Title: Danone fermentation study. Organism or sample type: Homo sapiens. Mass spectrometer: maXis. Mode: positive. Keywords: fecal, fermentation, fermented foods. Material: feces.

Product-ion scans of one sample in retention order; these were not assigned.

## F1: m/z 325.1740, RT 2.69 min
| m/z | rel. int. |
|---|---|
| 83.085 | 26 |
| 126.091 | 100 |
| 136.074 | 15 |
| 164.074 | 26 |
| 182.087 | 14 |
| 197.009 | 22 |
| 200.091 | 24 |
| 215.022 | 14 |
| 263.160 | 19 |
| 293.119 | 10 |
| 308.159 | 11 |
| 314.103 | 13 |
| 323.150 | 27 |
| 323.652 | 14 |

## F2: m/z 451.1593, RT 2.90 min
| m/z | rel. int. |
|---|---|
| 136.077 | 10 |
| 149.067 | 7 |
| 156.068 | 5 |
| 202.244 | 7 |
| 251.168 | 5 |
| 253.088 | 5 |
| 268.099 | 5 |
| 272.150 | 5 |
| 278.325 | 6 |
| 279.120 | 7 |
| 419.139 | 5 |
| 443.709 | 5 |
| 449.284 | 7 |
| 451.159 | 100 |

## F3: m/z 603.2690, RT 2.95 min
| m/z | rel. int. |
|---|---|
| 227.059 | 11 |
| 245.069 | 31 |
| 263.080 | 35 |
| 264.084 | 4 |
| 415.164 | 100 |
| 416.167 | 20 |

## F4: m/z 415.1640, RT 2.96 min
| m/z | rel. int. |
|---|---|
| 89.059 | 4 |
| 135.081 | 6 |
| 171.035 | 9 |
| 205.083 | 6 |
| 227.058 | 30 |
| 228.062 | 5 |
| 245.071 | 97 |
| 246.075 | 7 |
| 261.050 | 4 |
| 263.080 | 88 |
| 264.080 | 6 |
| 294.162 | 4 |
| 323.151 | 4 |
| 415.165 | 100 |

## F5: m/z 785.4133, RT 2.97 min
| m/z | rel. int. |
|---|---|
| 165.088 | 2 |
| 302.136 | 2 |
| 358.130 | 2 |
| 365.137 | 2 |
| 443.119 | 2 |
| 445.182 | 13 |
| 446.189 | 6 |
| 459.211 | 2 |
| 599.265 | 3 |
| 599.294 | 2 |
| 781.464 | 2 |
| 783.377 | 3 |
| 783.801 | 2 |
| 785.418 | 100 |

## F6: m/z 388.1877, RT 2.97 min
| m/z | rel. int. |
|---|---|
| 87.044 | 11 |
| 105.047 | 7 |
| 112.085 | 9 |
| 133.066 | 15 |
| 143.106 | 6 |
| 191.073 | 15 |
| 234.159 | 6 |
| 263.071 | 7 |
| 268.099 | 13 |
| 286.096 | 7 |
| 317.222 | 8 |
| 354.164 | 8 |
| 369.124 | 7 |
| 388.185 | 100 |

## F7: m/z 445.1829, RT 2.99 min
| m/z | rel. int. |
|---|---|
| 110.975 | 12 |
| 167.058 | 12 |
| 187.109 | 9 |
| 191.035 | 9 |
| 261.053 | 9 |
| 263.079 | 10 |
| 317.148 | 20 |
| 329.143 | 9 |
| 334.105 | 18 |
| 377.049 | 9 |
| 438.022 | 9 |
| 442.224 | 12 |
| 443.231 | 15 |
| 445.179 | 100 |

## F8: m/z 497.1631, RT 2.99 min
| m/z | rel. int. |
|---|---|
| 167.069 | 8 |
| 169.052 | 8 |
| 181.047 | 10 |
| 185.044 | 6 |
| 210.086 | 6 |
| 265.146 | 7 |
| 266.087 | 6 |
| 282.156 | 6 |
| 283.147 | 9 |
| 313.954 | 8 |
| 337.103 | 13 |
| 437.142 | 12 |
| 495.244 | 6 |
| 497.167 | 100 |

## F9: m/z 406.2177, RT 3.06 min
| m/z | rel. int. |
|---|---|
| 89.059 | 4 |
| 133.087 | 5 |
| 166.090 | 9 |
| 168.112 | 3 |
| 177.113 | 7 |
| 232.130 | 3 |
| 251.084 | 3 |
| 361.194 | 3 |
| 395.227 | 3 |
| 395.723 | 4 |
| 403.210 | 3 |
| 403.709 | 5 |
| 404.220 | 6 |
| 406.218 | 100 |

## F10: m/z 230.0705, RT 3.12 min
| m/z | rel. int. |
|---|---|
| 105.033 | 72 |
| 106.038 | 7 |
| 149.059 | 14 |
| 150.064 | 14 |
| 160.992 | 6 |
| 163.028 | 7 |
| 179.001 | 12 |
| 181.038 | 7 |
| 197.012 | 28 |
| 207.055 | 9 |
| 212.098 | 4 |
| 215.023 | 49 |
| 225.065 | 6 |
| 230.070 | 100 |

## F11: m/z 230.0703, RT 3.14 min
| m/z | rel. int. |
|---|---|
| 105.034 | 67 |
| 106.037 | 7 |
| 149.060 | 20 |
| 150.063 | 13 |
| 160.992 | 9 |
| 163.029 | 6 |
| 179.002 | 17 |
| 181.038 | 7 |
| 197.013 | 24 |
| 207.057 | 6 |
| 212.100 | 5 |
| 215.023 | 34 |
| 225.063 | 7 |
| 230.071 | 100 |

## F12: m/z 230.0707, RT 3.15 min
| m/z | rel. int. |
|---|---|
| 77.036 | 5 |
| 105.034 | 46 |
| 106.038 | 4 |
| 149.060 | 22 |
| 150.064 | 19 |
| 160.991 | 5 |
| 163.026 | 9 |
| 179.003 | 18 |
| 181.039 | 8 |
| 197.012 | 22 |
| 207.054 | 6 |
| 215.024 | 24 |
| 225.061 | 6 |
| 230.071 | 100 |

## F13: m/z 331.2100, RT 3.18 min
| m/z | rel. int. |
|---|---|
| 105.032 | 5 |
| 141.055 | 3 |
| 149.060 | 83 |
| 230.072 | 12 |
| 255.114 | 3 |
| 301.119 | 3 |
| 329.193 | 9 |
| 331.208 | 100 |

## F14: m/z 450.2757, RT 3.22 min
| m/z | rel. int. |
|---|---|
| 89.060 | 28 |
| 124.084 | 18 |
| 133.085 | 100 |
| 146.096 | 16 |
| 177.110 | 30 |
| 189.075 | 15 |
| 221.143 | 16 |
| 233.082 | 29 |
| 243.151 | 18 |
| 251.164 | 27 |
| 282.090 | 15 |
| 309.087 | 15 |
| 333.112 | 15 |
| 420.210 | 16 |

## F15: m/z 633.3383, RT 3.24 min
| m/z | rel. int. |
|---|---|
| 89.058 | 14 |
| 133.086 | 14 |
| 195.117 | 8 |
| 243.123 | 14 |
| 323.148 | 12 |
| 337.102 | 14 |
| 343.167 | 12 |
| 344.176 | 10 |
| 425.220 | 17 |
| 622.345 | 33 |
| 623.350 | 8 |
| 630.332 | 25 |
| 630.836 | 40 |
| 633.341 | 100 |

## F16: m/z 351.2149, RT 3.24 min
| m/z | rel. int. |
|---|---|
| 125.061 | 8 |
| 138.095 | 6 |
| 166.086 | 6 |
| 172.947 | 6 |
| 188.798 | 6 |
| 230.070 | 6 |
| 235.093 | 12 |
| 236.104 | 9 |
| 273.123 | 7 |
| 277.102 | 9 |
| 319.126 | 6 |
| 349.174 | 12 |
| 349.209 | 8 |
| 351.215 | 100 |

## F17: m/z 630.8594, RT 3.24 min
| m/z | rel. int. |
|---|---|
| 89.058 | 28 |
| 133.085 | 100 |
| 277.091 | 23 |
| 318.148 | 24 |
| 337.105 | 28 |
| 349.175 | 23 |
| 354.101 | 25 |
| 437.231 | 36 |
| 459.262 | 34 |
| 585.527 | 24 |
| 622.348 | 64 |
| 622.852 | 36 |
| 623.358 | 34 |
| 630.862 | 52 |

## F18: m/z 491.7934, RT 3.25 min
| m/z | rel. int. |
|---|---|
| 89.059 | 100 |
| 133.086 | 96 |
| 166.093 | 37 |
| 177.115 | 89 |
| 188.104 | 71 |
| 199.130 | 31 |
| 210.117 | 30 |
| 232.129 | 37 |
| 233.065 | 31 |
| 248.098 | 27 |
| 254.143 | 27 |
| 472.292 | 33 |
| 483.284 | 54 |
| 483.784 | 50 |

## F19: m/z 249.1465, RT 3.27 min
| m/z | rel. int. |
|---|---|
| 100.990 | 5 |
| 131.070 | 5 |
| 145.107 | 5 |
| 147.081 | 4 |
| 149.026 | 5 |
| 155.204 | 6 |
| 191.102 | 6 |
| 209.075 | 5 |
| 215.021 | 7 |
| 217.076 | 8 |
| 228.054 | 7 |
| 233.115 | 4 |
| 235.110 | 5 |
| 249.146 | 100 |

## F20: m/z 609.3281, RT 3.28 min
| m/z | rel. int. |
|---|---|
| 283.146 | 14 |
| 299.139 | 14 |
| 337.101 | 22 |
| 343.167 | 14 |
| 344.173 | 34 |
| 359.162 | 67 |
| 360.174 | 19 |
| 365.131 | 14 |
| 466.232 | 52 |
| 467.239 | 48 |
| 468.256 | 45 |
| 591.314 | 100 |
| 592.330 | 35 |
| 609.332 | 56 |

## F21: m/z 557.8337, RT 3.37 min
| m/z | rel. int. |
|---|---|
| 89.060 | 51 |
| 131.071 | 16 |
| 133.084 | 62 |
| 149.055 | 14 |
| 177.114 | 17 |
| 221.140 | 25 |
| 232.129 | 19 |
| 254.142 | 24 |
| 265.167 | 23 |
| 291.171 | 13 |
| 306.189 | 12 |
| 549.320 | 44 |
| 549.815 | 38 |
| 557.832 | 100 |

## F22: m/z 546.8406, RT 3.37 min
| m/z | rel. int. |
|---|---|
| 89.059 | 11 |
| 133.086 | 21 |
| 144.078 | 12 |
| 177.111 | 12 |
| 188.102 | 10 |
| 221.140 | 6 |
| 233.078 | 18 |
| 254.135 | 5 |
| 265.168 | 4 |
| 337.104 | 100 |
| 338.109 | 16 |

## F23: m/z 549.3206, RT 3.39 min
| m/z | rel. int. |
|---|---|
| 133.085 | 8 |
| 177.113 | 7 |
| 233.080 | 20 |
| 337.105 | 100 |
| 338.108 | 18 |

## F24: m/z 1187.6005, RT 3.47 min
| m/z | rel. int. |
|---|---|
| 343.166 | 13 |
| 344.172 | 22 |
| 345.175 | 6 |
| 468.248 | 11 |
| 469.254 | 8 |
| 591.315 | 8 |
| 592.323 | 5 |
| 593.332 | 100 |
| 594.336 | 35 |
| 595.339 | 9 |

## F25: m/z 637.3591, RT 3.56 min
| m/z | rel. int. |
|---|---|
| 299.139 | 8 |
| 334.195 | 6 |
| 335.205 | 8 |
| 337.105 | 8 |
| 344.175 | 11 |
| 408.659 | 6 |
| 425.208 | 6 |
| 466.234 | 50 |
| 467.240 | 43 |
| 468.248 | 28 |
| 469.245 | 7 |
| 591.317 | 100 |
| 592.321 | 25 |
| 637.359 | 7 |

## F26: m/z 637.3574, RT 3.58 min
| m/z | rel. int. |
|---|---|
| 301.143 | 13 |
| 337.102 | 17 |
| 343.168 | 30 |
| 344.174 | 22 |
| 365.205 | 13 |
| 425.210 | 14 |
| 438.201 | 15 |
| 466.235 | 87 |
| 467.240 | 79 |
| 468.249 | 28 |
| 469.245 | 13 |
| 591.318 | 100 |
| 592.314 | 59 |
| 593.324 | 19 |

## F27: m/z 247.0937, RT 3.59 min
| m/z | rel. int. |
|---|---|
| 85.102 | 9 |
| 95.080 | 11 |
| 134.058 | 7 |
| 135.119 | 9 |
| 168.045 | 7 |
| 169.080 | 9 |
| 169.123 | 10 |
| 182.070 | 14 |
| 183.134 | 10 |
| 187.131 | 6 |
| 211.168 | 8 |
| 215.176 | 11 |
| 226.065 | 9 |
| 247.092 | 100 |

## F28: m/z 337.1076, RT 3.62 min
| m/z | rel. int. |
|---|---|
| 105.035 | 1 |
| 184.079 | 1 |
| 196.071 | 1 |
| 202.110 | 1 |
| 215.068 | 1 |
| 225.060 | 1 |
| 250.102 | 1 |
| 267.068 | 1 |
| 285.129 | 1 |
| 295.038 | 1 |
| 326.158 | 1 |
| 335.138 | 1 |
| 335.183 | 15 |
| 337.105 | 100 |

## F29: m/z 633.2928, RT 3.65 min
| m/z | rel. int. |
|---|---|
| 166.087 | 34 |
| 297.126 | 54 |
| 299.143 | 65 |
| 337.115 | 48 |
| 387.189 | 68 |
| 450.201 | 42 |
| 464.217 | 100 |
| 465.225 | 43 |
| 466.234 | 57 |
| 587.289 | 37 |
| 589.307 | 61 |
| 613.268 | 75 |
| 615.285 | 74 |
| 631.275 | 38 |

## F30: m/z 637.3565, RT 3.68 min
| m/z | rel. int. |
|---|---|
| 299.135 | 34 |
| 358.151 | 35 |
| 387.192 | 67 |
| 425.212 | 24 |
| 466.236 | 100 |
| 467.239 | 49 |
| 468.249 | 38 |
| 512.274 | 21 |
| 591.317 | 87 |
| 592.323 | 36 |
| 593.331 | 43 |
| 594.346 | 27 |
| 635.343 | 31 |
| 637.360 | 26 |

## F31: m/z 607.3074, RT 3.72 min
| m/z | rel. int. |
|---|---|
| 145.048 | 23 |
| 163.061 | 15 |
| 180.103 | 99 |
| 181.104 | 12 |
| 247.076 | 16 |
| 301.157 | 14 |
| 303.169 | 100 |
| 304.175 | 11 |
| 349.175 | 13 |
| 365.138 | 18 |
| 391.198 | 11 |
| 482.221 | 16 |
| 605.300 | 12 |
| 607.315 | 26 |

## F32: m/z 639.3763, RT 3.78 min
| m/z | rel. int. |
|---|---|
| 285.162 | 13 |
| 301.156 | 17 |
| 343.169 | 14 |
| 344.175 | 56 |
| 466.232 | 34 |
| 467.239 | 23 |
| 468.250 | 100 |
| 469.254 | 23 |
| 591.322 | 37 |
| 592.331 | 15 |
| 593.335 | 85 |
| 594.337 | 39 |
| 637.364 | 17 |
| 639.370 | 54 |

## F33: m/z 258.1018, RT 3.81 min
| m/z | rel. int. |
|---|---|
| 105.038 | 23 |
| 106.042 | 24 |
| 139.113 | 23 |
| 160.978 | 20 |
| 163.079 | 52 |
| 164.080 | 100 |
| 197.018 | 41 |
| 209.155 | 18 |
| 225.021 | 16 |
| 229.077 | 19 |
| 237.111 | 20 |
| 239.116 | 20 |
| 239.145 | 18 |
| 258.105 | 77 |

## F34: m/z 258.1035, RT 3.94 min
| m/z | rel. int. |
|---|---|
| 105.034 | 35 |
| 106.036 | 9 |
| 160.993 | 20 |
| 163.075 | 22 |
| 164.079 | 28 |
| 177.067 | 7 |
| 179.002 | 26 |
| 186.073 | 7 |
| 197.011 | 41 |
| 197.083 | 27 |
| 206.087 | 12 |
| 209.070 | 13 |
| 215.022 | 69 |
| 258.102 | 100 |

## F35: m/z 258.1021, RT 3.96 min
| m/z | rel. int. |
|---|---|
| 105.033 | 16 |
| 117.090 | 4 |
| 160.991 | 7 |
| 163.075 | 12 |
| 164.078 | 17 |
| 179.001 | 15 |
| 191.060 | 4 |
| 197.012 | 25 |
| 197.084 | 27 |
| 206.090 | 12 |
| 209.068 | 6 |
| 215.024 | 37 |
| 240.130 | 4 |
| 258.102 | 100 |

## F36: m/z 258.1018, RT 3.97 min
| m/z | rel. int. |
|---|---|
| 105.033 | 14 |
| 117.091 | 4 |
| 145.069 | 4 |
| 160.991 | 8 |
| 163.074 | 14 |
| 164.077 | 11 |
| 179.002 | 15 |
| 191.062 | 5 |
| 197.013 | 24 |
| 197.084 | 18 |
| 206.091 | 17 |
| 209.066 | 5 |
| 215.023 | 35 |
| 258.102 | 100 |

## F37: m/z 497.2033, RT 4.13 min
| m/z | rel. int. |
|---|---|
| 259.095 | 100 |
| 260.099 | 16 |
| 261.108 | 44 |
| 262.115 | 7 |
| 497.198 | 15 |

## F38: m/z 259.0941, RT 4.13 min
| m/z | rel. int. |
|---|---|
| 247.142 | 1 |
| 259.094 | 100 |

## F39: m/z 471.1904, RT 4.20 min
| m/z | rel. int. |
|---|---|
| 135.122 | 8 |
| 153.089 | 9 |
| 227.062 | 10 |
| 233.077 | 31 |
| 245.064 | 36 |
| 259.091 | 17 |
| 261.108 | 54 |
| 263.083 | 17 |
| 301.095 | 16 |
| 319.109 | 19 |
| 416.285 | 12 |
| 453.278 | 9 |
| 469.230 | 10 |
| 471.187 | 100 |

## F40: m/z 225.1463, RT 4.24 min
| m/z | rel. int. |
|---|---|
| 97.065 | 11 |
| 114.949 | 5 |
| 127.079 | 6 |
| 150.050 | 7 |
| 153.005 | 5 |
| 157.018 | 5 |
| 178.125 | 8 |
| 184.100 | 6 |
| 191.153 | 7 |
| 207.024 | 5 |
| 207.138 | 7 |
| 209.158 | 5 |
| 211.107 | 11 |
| 225.145 | 100 |

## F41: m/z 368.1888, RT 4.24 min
| m/z | rel. int. |
|---|---|
| 116.072 | 9 |
| 132.013 | 32 |
| 172.041 | 5 |
| 192.033 | 10 |
| 219.120 | 6 |
| 223.135 | 5 |
| 261.133 | 6 |
| 285.102 | 6 |
| 289.076 | 6 |
| 308.180 | 7 |
| 322.181 | 12 |
| 350.329 | 5 |
| 366.136 | 50 |
| 368.192 | 100 |

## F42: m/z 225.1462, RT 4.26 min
| m/z | rel. int. |
|---|---|
| 109.102 | 10 |
| 111.984 | 11 |
| 157.019 | 13 |
| 157.134 | 16 |
| 168.005 | 9 |
| 169.940 | 10 |
| 185.107 | 13 |
| 190.138 | 10 |
| 193.043 | 14 |
| 201.079 | 11 |
| 202.103 | 52 |
| 203.111 | 15 |
| 207.139 | 15 |
| 225.149 | 100 |

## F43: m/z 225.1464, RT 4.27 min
| m/z | rel. int. |
|---|---|
| 81.072 | 10 |
| 95.087 | 9 |
| 105.031 | 8 |
| 139.111 | 9 |
| 157.062 | 9 |
| 159.970 | 9 |
| 189.131 | 11 |
| 191.144 | 15 |
| 202.086 | 12 |
| 207.136 | 8 |
| 211.002 | 10 |
| 211.099 | 8 |
| 215.109 | 9 |
| 225.145 | 100 |

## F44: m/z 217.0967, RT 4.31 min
| m/z | rel. int. |
|---|---|
| 105.035 | 30 |
| 136.054 | 25 |
| 136.928 | 21 |
| 138.072 | 21 |
| 141.024 | 25 |
| 156.141 | 26 |
| 161.032 | 21 |
| 185.088 | 26 |
| 189.046 | 23 |
| 190.089 | 31 |
| 192.109 | 22 |
| 197.012 | 21 |
| 207.058 | 36 |
| 215.025 | 100 |

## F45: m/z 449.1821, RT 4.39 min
| m/z | rel. int. |
|---|---|
| 133.065 | 23 |
| 173.143 | 4 |
| 206.005 | 5 |
| 227.125 | 5 |
| 229.073 | 5 |
| 261.108 | 7 |
| 297.154 | 4 |
| 307.157 | 5 |
| 310.118 | 5 |
| 333.090 | 9 |
| 375.252 | 5 |
| 429.295 | 7 |
| 447.309 | 8 |
| 449.177 | 100 |

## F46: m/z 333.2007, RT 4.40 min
| m/z | rel. int. |
|---|---|
| 105.034 | 13 |
| 149.060 | 100 |
| 150.063 | 12 |
| 331.185 | 7 |
| 333.203 | 17 |

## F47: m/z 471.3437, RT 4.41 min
| m/z | rel. int. |
|---|---|
| 143.103 | 10 |
| 149.057 | 11 |
| 166.097 | 14 |
| 233.079 | 32 |
| 233.110 | 11 |
| 261.110 | 100 |
| 262.124 | 11 |
| 266.034 | 11 |
| 367.181 | 14 |
| 393.065 | 12 |
| 428.079 | 11 |
| 454.337 | 21 |
| 469.154 | 49 |
| 469.248 | 21 |

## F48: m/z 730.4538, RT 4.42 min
| m/z | rel. int. |
|---|---|
| 164.111 | 9 |
| 313.188 | 9 |
| 332.875 | 9 |
| 478.273 | 18 |
| 479.286 | 12 |
| 480.285 | 20 |
| 481.302 | 8 |
| 544.221 | 8 |
| 545.365 | 7 |
| 604.357 | 7 |
| 605.388 | 19 |
| 606.380 | 10 |
| 728.443 | 47 |
| 730.453 | 100 |

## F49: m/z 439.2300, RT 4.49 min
| m/z | rel. int. |
|---|---|
| 137.083 | 5 |
| 145.106 | 7 |
| 195.099 | 5 |
| 215.058 | 10 |
| 234.157 | 5 |
| 239.113 | 6 |
| 246.991 | 5 |
| 256.216 | 6 |
| 261.145 | 6 |
| 323.149 | 5 |
| 419.282 | 6 |
| 437.158 | 14 |
| 437.299 | 7 |
| 439.234 | 100 |

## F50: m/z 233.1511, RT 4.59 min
| m/z | rel. int. |
|---|---|
| 105.032 | 89 |
| 122.107 | 35 |
| 134.062 | 33 |
| 137.023 | 57 |
| 168.073 | 44 |
| 186.936 | 43 |
| 195.179 | 44 |
| 199.026 | 44 |
| 202.072 | 62 |
| 215.024 | 100 |
| 215.088 | 40 |
| 217.195 | 51 |
| 220.053 | 49 |
| 229.075 | 33 |

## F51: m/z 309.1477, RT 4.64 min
| m/z | rel. int. |
|---|---|
| 107.048 | 12 |
| 137.061 | 12 |
| 149.061 | 7 |
| 161.058 | 8 |
| 162.067 | 25 |
| 175.080 | 10 |
| 179.071 | 7 |
| 185.092 | 10 |
| 187.076 | 7 |
| 235.074 | 18 |
| 249.127 | 13 |
| 253.082 | 8 |
| 277.124 | 9 |
| 309.147 | 100 |

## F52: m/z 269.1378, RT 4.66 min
| m/z | rel. int. |
|---|---|
| 105.037 | 8 |
| 109.063 | 7 |
| 113.099 | 12 |
| 121.099 | 8 |
| 137.037 | 8 |
| 139.150 | 9 |
| 155.051 | 10 |
| 189.087 | 7 |
| 204.088 | 13 |
| 206.098 | 7 |
| 215.052 | 8 |
| 248.123 | 8 |
| 257.002 | 8 |
| 269.136 | 100 |

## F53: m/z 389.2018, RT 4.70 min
| m/z | rel. int. |
|---|---|
| 140.005 | 21 |
| 154.003 | 16 |
| 163.007 | 16 |
| 182.035 | 11 |
| 201.044 | 7 |
| 210.066 | 27 |
| 219.053 | 18 |
| 237.061 | 15 |
| 238.098 | 67 |
| 247.106 | 7 |
| 266.128 | 100 |
| 267.126 | 9 |
| 303.112 | 6 |
| 321.116 | 10 |

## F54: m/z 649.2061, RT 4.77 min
| m/z | rel. int. |
|---|---|
| 335.092 | 30 |
| 337.105 | 100 |
| 338.109 | 15 |

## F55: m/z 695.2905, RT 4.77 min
| m/z | rel. int. |
|---|---|
| 253.161 | 12 |
| 278.179 | 13 |
| 303.170 | 14 |
| 337.103 | 13 |
| 338.107 | 9 |
| 379.220 | 8 |
| 382.147 | 8 |
| 383.200 | 10 |
| 395.170 | 9 |
| 635.269 | 17 |
| 680.884 | 8 |
| 692.447 | 11 |
| 693.430 | 8 |
| 695.290 | 100 |

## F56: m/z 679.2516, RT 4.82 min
| m/z | rel. int. |
|---|---|
| 156.099 | 4 |
| 211.092 | 4 |
| 335.084 | 4 |
| 336.160 | 4 |
| 337.105 | 64 |
| 338.108 | 18 |
| 339.221 | 7 |
| 365.137 | 100 |
| 366.138 | 31 |
| 367.135 | 6 |
| 367.206 | 5 |
| 522.229 | 4 |
| 632.356 | 4 |

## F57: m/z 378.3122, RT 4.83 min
| m/z | rel. int. |
|---|---|
| 153.095 | 3 |
| 165.089 | 2 |
| 186.106 | 3 |
| 237.110 | 2 |
| 240.270 | 2 |
| 286.064 | 2 |
| 305.297 | 24 |
| 306.294 | 5 |
| 319.135 | 2 |
| 332.309 | 13 |
| 333.306 | 4 |
| 334.327 | 4 |
| 335.319 | 4 |
| 378.311 | 100 |

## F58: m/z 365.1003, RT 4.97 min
| m/z | rel. int. |
|---|---|
| 89.074 | 2 |
| 147.081 | 2 |
| 149.024 | 2 |
| 151.094 | 2 |
| 163.008 | 2 |
| 236.122 | 2 |
| 251.030 | 3 |
| 273.815 | 2 |
| 341.924 | 2 |
| 348.192 | 2 |
| 349.249 | 2 |
| 363.172 | 5 |
| 363.214 | 3 |
| 365.102 | 100 |

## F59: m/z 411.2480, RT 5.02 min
| m/z | rel. int. |
|---|---|
| 99.086 | 4 |
| 102.092 | 5 |
| 146.107 | 3 |
| 169.003 | 4 |
| 179.139 | 3 |
| 221.167 | 4 |
| 241.154 | 3 |
| 253.205 | 4 |
| 267.056 | 5 |
| 282.984 | 3 |
| 375.219 | 3 |
| 391.251 | 4 |
| 409.090 | 4 |
| 411.251 | 100 |

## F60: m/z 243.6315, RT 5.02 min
| m/z | rel. int. |
|---|---|
| 86.101 | 60 |
| 97.100 | 66 |
| 109.064 | 57 |
| 133.099 | 51 |
| 149.096 | 94 |
| 153.126 | 74 |
| 158.092 | 51 |
| 197.045 | 69 |
| 210.074 | 100 |
| 211.106 | 57 |
| 235.089 | 60 |
